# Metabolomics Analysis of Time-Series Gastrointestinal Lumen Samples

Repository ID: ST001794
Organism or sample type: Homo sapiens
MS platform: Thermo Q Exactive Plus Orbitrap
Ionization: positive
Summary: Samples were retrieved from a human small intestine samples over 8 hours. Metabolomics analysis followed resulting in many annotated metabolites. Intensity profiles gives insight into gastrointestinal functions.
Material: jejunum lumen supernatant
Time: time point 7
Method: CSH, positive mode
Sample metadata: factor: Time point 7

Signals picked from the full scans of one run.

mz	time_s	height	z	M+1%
214.1165	464	1.5e5	-	-
232.1151	464	9.7e4	-	-
140.9974	464	9.5e4	-	-
213.2288	464	1.6e5	-	-
196.1810	464	1.6e5	-	-
214.9577	464	1.5e5	-	-
456.8581	464	1.2e5	-	-
688.6240	464	9.6e4	-	-
670.6139	465	4.7e5	1	51
834.6823	465	1.0e5	-	-
215.1058	466	1.2e5	-	-
622.6160	466	3.4e5	1	58
170.1181	466	1.1e5	-	-
233.1231	466	9.7e4	-	-
352.2474	467	1.4e5	-	-
706.6347	467	2.9e5	1	45
158.0197	467	1.2e5	-	-
955.7604	467	1.1e5	1	45
684.6543	467	1.1e5	-	-
546.8330	467	1.0e5	-	-
197.1682	467	1.0e5	-	-
750.5614	467	9.8e4	-	-
719.6379	467	9.6e4	-	-
466.8869	468	2.2e5	-	-
199.1813	468	9.8e4	-	-
214.1512	469	4.6e5	-	-
584.5593	469	1.4e5	-	-
579.6037	469	1.4e5	-	-
718.6342	469	1.3e5	-	-
140.9978	469	1.1e5	-	-
178.1346	469	1.1e5	-	-
624.6287	469	1.1e5	-	-
1009.7867	469	1.1e5	1	98
684.6302	469	2.1e5	1	56
196.1805	469	1.7e5	-	-
215.1058	469	1.3e5	-	-
847.6461	469	1.2e5	-	-
156.1390	469	9.5e4	-	-
180.1602	470	1.1e5	-	-
580.6077	470	1.0e5	-	-
641.5638	470	9.8e4	-	-
642.5855	471	4.7e5	1	47
614.5533	471	4.5e5	1	48
214.0711	471	3.4e5	-	-
635.4825	471	2.9e5	1	35
698.6467	471	1.5e5	1	59
859.6462	471	1.2e5	-	-
214.0679	473	2.4e5	-	-
773.2771	473	1.4e5	-	-
688.6234	473	1.3e5	-	-
774.2752	473	1.3e5	-	-
140.9976	473	1.2e5	-	-
864.6928	473	9.5e4	-	-
772.2765	473	1.6e5	-	-
196.1621	473	1.5e5	-	-
210.0592	473	1.4e5	-	-
196.1192	473	1.1e5	-	-
378.2995	473	1.0e5	-	-
153.1392	474	2.3e5	-	-
158.0199	474	1.3e5	-	-
158.0635	474	9.8e4	-	-
896.7182	475	1.5e5	1	34
304.2622	475	1.3e5	-	-
196.1808	475	1.7e5	-	-
214.1096	475	2.7e5	-	-
769.4533	475	1.5e5	-	-
770.4556	475	1.2e5	-	-
140.9972	476	1.0e5	-	-
449.1560	476	9.6e4	-	-
836.6983	478	1.9e5	-	-
196.1796	478	1.6e5	-	-
230.1412	478	1.1e5	-	-
804.5503	479	3.1e5	-	-
835.6452	479	2.3e5	1	47
350.2556	479	1.7e5	-	-
213.2282	479	1.5e5	-	-
237.0770	479	1.4e5	-	-
195.1866	479	1.3e5	-	-
183.1946	479	1.0e5	-	-
837.7017	479	9.8e4	-	-
196.1620	480	1.2e5	-	-
209.2020	481	1.5e5	-	-
215.1058	481	1.2e5	-	-
142.0043	482	3.8e5	-	-
877.6349	483	1.8e5	1	48
213.2285	483	1.7e5	-	-
856.7069	484	4.0e5	1	61
214.1130	484	2.1e5	-	-
196.1599	484	1.6e5	-	-
180.1603	484	1.3e5	-	-
659.6168	484	1.2e5	-	-
196.2205	484	1.1e5	-	-
197.1682	484	1.1e5	-	-
880.7242	484	1.0e5	-	-
196.1810	485	1.7e5	-	-
636.6312	485	1.7e5	1	48
195.1865	485	1.5e5	-	-
158.0353	485	1.4e5	-	-
228.2336	485	9.7e4	-	-
658.6138	485	3.0e5	-	-
